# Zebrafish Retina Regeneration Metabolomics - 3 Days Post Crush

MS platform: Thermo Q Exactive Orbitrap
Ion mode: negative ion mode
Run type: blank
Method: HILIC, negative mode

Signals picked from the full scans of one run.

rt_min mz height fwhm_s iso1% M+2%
0.06 162.838 1.1e7 5 - -
0.06 217.013 3.6e5 21 - -
0.10 217.016 2.3e5 19 - -
0.12 216.007 3.0e5 25 - -
0.13 219.845 1.6e6 9 - -
0.20 112.984 1.3e7 13 - -
0.24 160.841 9.9e6 17 - -
0.27 91.002 3.6e6 5 - -
0.38 112.984 1.2e7 4 - -
0.38 91.002 3.7e6 4 - -
0.41 91.002 3.9e6 8 - -
0.48 112.984 1.2e7 4 - -
0.50 160.841 7.5e6 4 - -
0.50 219.845 1.2e6 8 - -
0.52 112.984 1.2e7 15 - -
0.57 160.841 7.6e6 12 - -
0.67 219.845 1.2e6 5 - -
0.73 112.984 1.2e7 7 - -
0.80 112.984 2.0e7 6 - -
0.80 91.002 4.6e6 6 - -
0.83 112.984 1.5e7 25 - -
0.85 160.841 7.1e6 3 - -
0.85 115.919 3.0e6 5 - -
0.90 82.953 3.4e5 4 - -
0.92 219.845 9.9e5 5 - -
0.92 185.027 1.9e5 4 - -
0.94 160.841 7.5e6 8 - -
0.94 162.838 7.2e6 16 - -
0.97 146.965 2.8e6 4 - -
0.97 214.879 1.7e6 4 - -
0.97 216.876 5.3e5 4 - -
0.97 168.886 4.7e5 4 - -
0.97 243.899 3.1e5 3 - -
0.97 186.897 1.9e5 4 - -
0.97 216.880 1.8e5 4 - -
1.01 91.002 5.0e6 16 - -
1.02 160.841 1.1e7 8 - -
1.02 162.838 1.1e7 4 - -
1.04 219.845 1.2e6 6 - -
1.04 221.842 8.7e5 44 - -
